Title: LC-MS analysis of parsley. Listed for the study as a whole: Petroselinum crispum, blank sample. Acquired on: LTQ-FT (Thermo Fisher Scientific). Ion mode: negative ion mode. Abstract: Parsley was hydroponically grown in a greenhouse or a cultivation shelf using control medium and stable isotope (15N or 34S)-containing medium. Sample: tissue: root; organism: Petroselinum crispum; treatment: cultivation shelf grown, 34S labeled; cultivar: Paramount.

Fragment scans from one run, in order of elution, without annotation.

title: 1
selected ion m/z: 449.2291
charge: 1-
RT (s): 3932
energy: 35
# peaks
134.025	8
160.034	30
201.041	8
202.158	4
245.143	100
270.143	9
277.277	10
280.318	4
290.354	5
303.255	4
321.220	96
355.222	15
372.328	8
373.303	8
387.296	8
405.186	7
417.276	6
431.161	6

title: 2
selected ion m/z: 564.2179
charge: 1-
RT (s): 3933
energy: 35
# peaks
237.117	10
254.112	21
269.115	22
270.046	22
271.155	26
272.246	15
273.131	11
291.276	8
308.114	100
309.184	59
469.466	32
475.202	8
485.317	11
505.219	15
519.361	14
521.188	34
545.276	9
547.242	79

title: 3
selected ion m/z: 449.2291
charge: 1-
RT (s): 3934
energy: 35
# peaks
134.032	17
159.945	26
201.078	5
202.040	6
245.119	100
270.105	7
277.171	10
280.342	16
290.352	6
321.128	93
327.308	5
355.374	6
372.315	5
373.379	7
387.344	14
405.123	9
417.143	5
431.266	11

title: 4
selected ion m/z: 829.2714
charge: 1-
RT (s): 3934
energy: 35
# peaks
560.773	2
697.231	100

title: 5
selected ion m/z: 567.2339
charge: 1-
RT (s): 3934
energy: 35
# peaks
179.073	17
180.014	10
186.071	17
210.116	14
254.164	67
255.144	27
272.083	100
273.164	76
291.163	11
293.298	10
308.034	28
309.104	53
423.021	9
438.285	27
520.827	8
523.190	18
548.353	11
549.339	98

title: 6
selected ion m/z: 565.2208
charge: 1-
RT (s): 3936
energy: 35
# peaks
179.027	7
269.065	13
270.303	11
271.160	10
272.149	15
273.200	14
291.045	9
308.159	100
309.102	60
410.256	9
467.220	7
469.339	31
485.217	11
505.264	8
511.419	14
521.337	24
529.399	10
547.189	57

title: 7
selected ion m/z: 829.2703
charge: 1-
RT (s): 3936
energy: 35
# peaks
697.247	100

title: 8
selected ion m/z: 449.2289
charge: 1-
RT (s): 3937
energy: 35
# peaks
134.031	13
160.048	29
201.077	8
245.057	100
247.121	4
270.234	10
277.197	12
279.301	5
280.277	7
281.195	4
321.240	89
372.160	6
373.192	6
387.393	12
403.118	6
405.201	12
417.441	5
431.287	8

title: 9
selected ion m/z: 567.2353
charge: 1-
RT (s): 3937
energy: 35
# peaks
179.088	9
186.191	5
210.105	9
253.053	5
254.133	51
255.118	18
272.220	100
273.214	21
293.255	7
294.185	5
308.264	7
309.153	15
422.137	5
437.191	16
438.209	6
521.119	6
548.271	14
549.330	25

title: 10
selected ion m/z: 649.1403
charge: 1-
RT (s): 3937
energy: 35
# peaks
329.930	3
346.371	4
352.272	2
406.781	2
485.348	2
506.381	3
552.523	5
557.399	2
576.206	4
602.293	2
603.435	11
604.143	7
605.387	100
613.032	4
614.647	3
619.210	3
623.695	7
629.411	3

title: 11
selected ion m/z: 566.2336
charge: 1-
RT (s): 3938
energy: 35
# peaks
179.076	12
210.185	7
235.957	3
254.125	54
272.053	100
293.251	11
306.053	2
308.083	19
309.115	2
357.164	2
422.328	5
436.742	2
437.376	19
469.361	3
504.423	3
512.275	2
547.215	5
548.301	40

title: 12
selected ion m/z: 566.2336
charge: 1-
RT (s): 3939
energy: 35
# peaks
179.040	7
210.097	6
254.171	62
255.098	23
272.100	100
273.161	23
293.176	11
294.223	6
308.070	11
309.219	20
422.236	3
437.252	17
438.343	6
487.304	4
520.913	4
523.494	11
548.227	22
549.246	28
